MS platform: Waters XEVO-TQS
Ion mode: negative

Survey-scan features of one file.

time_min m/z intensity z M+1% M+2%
0.22 381.103 2.7e6 - - -
0.40 337.380 3.2e6 - - -
0.44 146.603 2.9e6 - - -
1.10 451.454 3.1e6 - - -
1.19 296.538 3.7e6 - - -
1.19 224.069 3.0e6 - - -
1.19 179.959 2.9e6 - - -
1.23 212.289 3.9e6 - - -
1.27 312.414 4.1e6 - - -
1.32 325.729 3.9e6 - - -
1.32 256.590 3.1e6 - - -
1.32 312.478 3.1e6 - - -
1.36 337.316 4.0e6 - - -
1.36 364.907 3.5e6 - - -
1.41 337.060 4.1e6 - - -
1.41 61.515 3.2e6 - - -
1.45 339.749 3.0e6 - - -
1.45 205.311 2.9e6 - - -
1.45 280.789 2.6e6 - - -
1.49 326.433 3.9e6 - - -
1.54 312.094 4.1e6 - - -
1.54 147.115 4.0e6 - - -
1.54 128.037 3.6e6 - - -
1.58 221.636 3.3e6 - - -
1.58 141.417 3.0e6 - - -
1.67 150.509 4.2e6 - - -
1.67 340.261 3.4e6 - - -
1.67 280.853 2.9e6 - - -
1.67 201.086 2.9e6 - - -
1.67 364.779 2.5e6 - - -
1.71 221.572 4.1e6 - - -
1.76 299.034 2.8e6 - - -
1.80 311.774 3.3e6 - - -
1.80 365.291 2.9e6 - - -
1.85 365.035 3.5e6 - - -
1.85 225.669 3.4e6 - - -
1.89 127.973 3.8e6 - - -
1.89 180.087 2.9e6 - - -
1.89 127.652 2.6e6 - - -
1.89 337.252 2.5e6 - - -
1.89 312.670 2.1e6 - - -
1.93 146.731 4.3e6 - - -
1.93 225.925 3.3e6 - - -
1.93 312.478 2.8e6 - - -
1.93 127.717 2.7e6 - - -
1.93 128.101 2.6e6 - - -
1.93 204.287 2.5e6 - - -
1.98 146.539 3.3e6 - - -
1.98 311.966 2.9e6 - - -
1.98 207.616 2.8e6 - - -
1.98 201.022 2.4e6 - - -
2.02 216.322 3.8e6 - - -
2.02 365.099 3.6e6 - - -
2.02 311.710 3.5e6 - - -
2.02 337.316 3.0e6 - - -
2.02 312.734 2.9e6 - - -
2.02 256.590 2.7e6 - - -
2.02 336.868 2.6e6 - - -
2.02 364.715 2.5e6 - - -
2.02 340.005 1.9e6 - - -
2.06 217.347 3.9e6 - - -
2.06 215.234 3.3e6 - - -
2.06 127.909 3.1e6 - - -
2.06 326.369 2.9e6 - - -
2.06 364.843 2.7e6 - - -
2.06 269.074 2.1e6 - - -
2.11 206.207 4.3e6 - - -
2.11 364.971 2.9e6 - - -
2.11 364.907 2.7e6 - - -
2.11 364.651 2.4e6 - - -
2.11 311.838 2.4e6 - - -
2.11 298.906 2.0e6 - - -
2.15 146.603 4.1e6 - - -
2.15 297.370 3.5e6 - - -
2.15 207.808 3.5e6 - - -
2.15 207.552 3.1e6 - - -
2.15 205.247 2.4e6 - - -
2.15 478.851 2.4e6 - - -
2.15 225.285 1.8e6 - - -
2.20 365.419 2.5e6 - - -
2.20 479.427 2.4e6 - - -
2.20 336.676 2.2e6 - - -
2.24 141.417 2.7e6 - - -
2.24 207.488 2.3e6 - - -
2.24 151.405 2.2e6 - - -
2.24 58.442 2.2e6 - - -
2.24 312.798 1.8e6 - - -
2.28 203.262 3.6e6 - - -
2.28 312.350 3.5e6 - - -
2.28 208.064 3.2e6 - - -
2.28 339.685 2.1e6 - - -
2.33 207.680 4.2e6 - - -
2.33 208.128 3.5e6 - - -
2.33 311.646 2.6e6 - - -
2.37 127.845 4.0e6 - - -
2.37 201.278 3.7e6 - - -
2.37 201.150 2.5e6 - - -
2.50 136.936 3.9e6 - - -
2.50 162.289 3.3e6 - - -
2.50 222.084 3.1e6 - - -
